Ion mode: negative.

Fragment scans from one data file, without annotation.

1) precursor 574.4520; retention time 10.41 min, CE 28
63.9412 0.014, 80.9641 0.012, 333.2103 0.016, 574.4512 1.000

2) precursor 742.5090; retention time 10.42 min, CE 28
460.2530 0.035, 462.2685 0.688, 464.2838 0.433, 465.2872 0.103, 742.5092 1.000

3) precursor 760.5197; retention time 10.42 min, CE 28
96.9591 0.019, 478.2633 0.529, 479.2668 0.139, 480.2779 0.108, 758.5244 0.027
760.5198 1.000

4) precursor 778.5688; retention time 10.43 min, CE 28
59.0129 0.286, 61.9875 0.058, 71.0129 0.244, 89.0234 0.463, 96.9591 0.059
101.0234 0.243, 113.0234 0.136, 119.0340 0.196, 225.2217 0.104, 326.2699 0.363
327.2728 0.067, 732.5637 1.000, 733.5668 0.421, 734.5692 0.071

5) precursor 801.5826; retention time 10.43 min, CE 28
61.9874 0.068, 79.9564 0.120, 80.9643 0.060, 112.9848 0.094, 347.2266 0.063
801.5834 1.000

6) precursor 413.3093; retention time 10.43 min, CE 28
411.3852 1.000

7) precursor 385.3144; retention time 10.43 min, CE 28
74.9897 0.034, 93.0003 0.021, 131.0161 1.000, 132.0170 0.043, 149.0268 0.057
311.2780 0.029, 313.2561 0.028, 329.2881 0.991, 330.2908 0.250, 331.2902 0.024
369.2831 0.681, 370.2859 0.177, 371.2860 0.028, 385.3145 0.204

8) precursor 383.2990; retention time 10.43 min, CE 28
74.9897 0.031, 131.0161 0.920, 149.0268 0.038, 311.2774 0.040, 313.2565 0.025
329.2882 1.000, 331.2673 0.021, 339.3086 0.086, 340.3117 0.020, 369.2831 0.688
383.2989 0.173

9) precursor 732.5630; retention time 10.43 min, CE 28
59.0129 0.464, 71.0129 0.349, 72.0444 0.032, 72.9921 0.037, 85.0285 0.041
89.0234 0.710, 101.0234 0.377, 113.0235 0.199, 119.0340 0.260, 143.0341 0.034
161.0445 0.031, 179.0552 0.117, 225.2218 0.196, 271.2274 0.072, 326.2699 0.441
327.2735 0.084, 552.5020 0.032, 570.5107 0.034, 688.5382 0.050, 732.5646 1.000

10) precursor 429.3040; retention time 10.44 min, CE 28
147.0443 0.239, 164.0709 1.000, 383.2993 0.475

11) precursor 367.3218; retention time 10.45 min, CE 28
59.0130 0.264, 280.3004 0.029, 306.2804 0.067, 313.2570 0.040, 321.3160 0.293
322.3167 0.101, 324.2905 0.070, 367.3221 1.000

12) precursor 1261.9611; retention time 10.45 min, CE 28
364.2527 1.000, 365.2556 0.154, 630.4774 0.657, 631.4803 0.201, 632.4810 0.030

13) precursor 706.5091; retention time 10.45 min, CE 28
78.9179 0.032, 96.9591 0.037, 152.9946 0.024, 241.2169 0.197, 255.2329 0.233
256.2369 0.024, 364.2530 0.052, 464.2840 0.457, 465.2875 0.107, 706.5085 1.000

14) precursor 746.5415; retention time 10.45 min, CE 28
82.9463 0.021, 82.9519 0.041, 83.0633 0.017, 462.2686 0.295, 463.2715 0.080
464.2838 0.109, 465.2869 0.059, 466.2851 0.017, 744.5250 0.101, 746.5399 1.000

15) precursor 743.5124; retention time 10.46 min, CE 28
462.2684 1.000, 463.2717 0.168, 464.2838 0.423, 465.2882 0.115, 743.5125 0.573

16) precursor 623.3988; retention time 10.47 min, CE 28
367.1581 0.153, 621.4816 0.253, 623.3983 1.000

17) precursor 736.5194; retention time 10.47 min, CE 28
81.9499 0.019, 480.2789 0.105, 481.2834 0.027, 736.5197 1.000

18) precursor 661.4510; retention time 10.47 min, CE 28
96.9591 1.000, 241.2171 0.028, 364.2530 0.031, 378.2687 0.031, 379.1949 0.361
380.1980 0.033, 381.2108 0.306, 392.2843 0.023, 393.2895 0.021, 616.4570 0.023
659.5151 0.092, 661.4494 0.945

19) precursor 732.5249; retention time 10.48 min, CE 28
81.3891 0.022, 81.3946 0.043, 462.2684 0.242, 463.2726 0.064, 732.5245 1.000

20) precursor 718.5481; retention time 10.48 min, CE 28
59.0129 0.427, 61.9874 0.109, 71.0129 0.395, 89.0234 0.771, 101.0235 0.382
113.0235 0.221, 119.0340 0.360, 179.0554 0.088, 510.4892 0.059, 672.5427 1.000
673.5454 0.414, 674.5474 0.064, 716.5535 0.050, 718.5516 0.091

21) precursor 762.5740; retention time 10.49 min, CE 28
59.0129 0.498, 71.0129 0.384, 89.0234 0.862, 101.0234 0.456, 113.0235 0.186
119.0340 0.268, 464.2838 0.375, 480.2791 1.000, 481.2815 0.331, 504.3534 0.128
716.5687 0.922, 717.5717 0.367, 760.5187 0.247

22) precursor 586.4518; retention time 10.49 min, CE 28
80.9642 1.000, 96.9592 0.106, 504.4790 0.066, 505.4818 0.024, 555.4424 0.021
586.4505 0.566

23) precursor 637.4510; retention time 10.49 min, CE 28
96.9591 0.316, 353.1800 0.021, 381.2105 0.080, 635.4327 0.090, 637.4501 1.000

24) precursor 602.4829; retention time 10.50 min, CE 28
66.9406 0.023, 66.9446 0.044, 67.0561 0.015, 80.9642 0.019, 347.2267 0.024
602.4829 1.000

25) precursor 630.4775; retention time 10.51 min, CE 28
70.0551 0.028, 364.2529 1.000, 365.2559 0.185, 366.2518 0.030, 630.4777 0.579

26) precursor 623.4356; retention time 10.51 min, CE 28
96.9592 0.142, 353.1792 0.124, 354.1826 0.025, 623.4357 1.000

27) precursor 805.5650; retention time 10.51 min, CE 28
96.9591 0.051, 519.2780 0.028, 520.2816 0.028, 521.2932 0.062, 803.5536 0.163
805.5648 1.000

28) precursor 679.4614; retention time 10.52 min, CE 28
96.9591 0.449, 241.2171 0.073, 242.2207 0.021, 395.1898 0.165, 396.1919 0.034
677.4778 0.057, 679.4619 1.000

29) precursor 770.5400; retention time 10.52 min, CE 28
96.9571 0.043, 364.2528 0.205, 365.2559 0.145, 366.2517 0.066, 462.2685 0.068
464.2839 0.655, 465.2869 0.164, 466.2843 0.027, 768.5690 0.181, 770.5406 1.000

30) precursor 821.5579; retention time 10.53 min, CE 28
61.9875 0.298, 136.0520 0.084, 149.0600 0.404, 161.0601 0.112, 162.0679 0.259
204.0787 0.086, 255.1964 0.179, 385.2739 0.083, 399.2542 0.100, 400.2617 0.243
402.2774 0.217, 403.2854 1.000, 404.2885 0.267, 417.2648 0.306, 418.2701 0.096
565.3545 0.115, 821.5582 0.743

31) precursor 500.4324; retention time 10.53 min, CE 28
454.4277 1.000

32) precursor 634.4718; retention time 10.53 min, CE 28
96.9591 0.373, 351.1634 0.044, 364.2528 0.292, 365.2558 0.555, 366.2518 1.000
367.2533 0.297, 368.2549 0.037, 632.4810 0.677, 634.4789 0.369

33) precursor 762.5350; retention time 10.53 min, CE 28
89.0234 0.024, 480.2792 0.117, 481.2821 0.035, 716.5698 0.049, 760.5214 0.022
762.5353 1.000

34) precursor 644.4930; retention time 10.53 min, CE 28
364.2530 0.041, 378.2685 1.000, 379.2718 0.196, 380.2682 0.035, 644.4935 0.481

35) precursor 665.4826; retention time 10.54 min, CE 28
73.9401 0.019, 73.9449 0.039, 74.0564 0.016, 96.9591 0.367, 98.9549 0.016
364.2531 0.064, 381.2107 0.199, 382.2139 0.052, 663.4662 0.163, 665.4818 1.000

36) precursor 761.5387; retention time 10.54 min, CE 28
59.0129 0.054, 71.0129 0.041, 89.0234 0.065, 96.9592 0.360, 101.0232 0.038
364.2531 0.089, 463.2889 0.075, 478.2635 0.104, 479.2838 0.176, 480.2883 0.042
504.3157 0.068, 714.5511 0.075, 715.5569 0.045, 759.5349 0.065, 761.5417 1.000

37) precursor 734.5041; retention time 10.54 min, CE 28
478.2633 0.480, 479.2667 0.119, 480.2770 0.085, 734.5044 1.000

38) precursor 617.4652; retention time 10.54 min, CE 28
350.2371 1.000, 351.2402 0.179, 352.2365 0.039, 364.2531 0.294, 365.2563 0.041
392.2480 0.055, 406.2634 0.065, 617.4655 0.163

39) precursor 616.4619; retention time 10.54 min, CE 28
350.2370 0.398, 351.2401 0.068, 364.2528 1.000, 365.2558 0.193, 366.2515 0.027
616.4616 0.812

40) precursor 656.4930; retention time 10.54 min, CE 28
72.9459 0.027, 364.2525 0.027, 390.2687 1.000, 391.2718 0.206, 392.2690 0.038
656.4935 0.562

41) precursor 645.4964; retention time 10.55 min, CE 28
96.9591 0.063, 364.2529 1.000, 365.2559 0.215, 366.2508 0.055, 378.2684 0.955
379.2716 0.199, 380.2671 0.047, 392.2842 0.057, 645.4963 0.310

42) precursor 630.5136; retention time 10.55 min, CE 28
70.0517 0.044, 70.0558 0.052, 96.9591 0.182, 364.2529 1.000, 365.2561 0.177

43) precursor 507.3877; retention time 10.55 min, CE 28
56.3748 0.021, 56.3779 0.046, 56.4894 0.014, 507.3876 1.000

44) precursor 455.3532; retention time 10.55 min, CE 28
50.5935 0.021, 50.5961 0.045, 455.3537 1.000

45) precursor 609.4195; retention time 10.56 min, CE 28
79.9564 0.089, 96.9591 0.031, 353.1792 0.199, 354.1827 0.037, 609.4195 1.000

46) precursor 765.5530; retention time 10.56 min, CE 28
61.9874 1.000, 89.0235 0.032, 717.5706 0.033, 718.5767 0.030, 765.5510 0.042

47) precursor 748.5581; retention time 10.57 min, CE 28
59.0129 0.336, 71.0129 0.268, 78.0641 0.039, 89.0234 0.615, 96.9592 0.059
101.0235 0.307, 113.0235 0.164, 119.0341 0.235, 179.0554 0.074, 225.2219 0.083
268.2644 0.069, 373.2417 0.065, 480.2792 0.045, 522.4901 0.165, 523.4932 0.058
540.4993 0.053, 702.5530 1.000, 703.5566 0.413, 704.5605 0.062, 746.5328 0.036

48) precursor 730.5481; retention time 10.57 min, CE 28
59.0129 0.426, 61.9875 0.057, 71.0129 0.356, 89.0234 0.690, 101.0235 0.365
113.0235 0.192, 119.0341 0.304, 179.0557 0.076, 293.2123 0.050, 665.4781 0.142
666.4858 0.056, 683.4782 0.046, 684.5434 1.000, 685.5469 0.402, 686.5483 0.062
730.5583 0.068

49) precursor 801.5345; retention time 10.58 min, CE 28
89.0566 0.024, 89.0629 0.039, 96.9591 0.053, 350.2364 0.013, 364.2530 0.054
519.2790 0.090, 520.2828 0.031, 521.2953 0.022, 799.5341 0.014, 801.5356 1.000

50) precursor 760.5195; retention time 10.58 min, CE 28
478.2633 0.564, 479.2661 0.151, 480.2747 0.060, 714.5521 0.026, 760.5197 1.000

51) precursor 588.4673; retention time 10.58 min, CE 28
65.3833 0.022, 65.3872 0.046, 65.4986 0.015, 333.2108 0.017, 588.4670 1.000
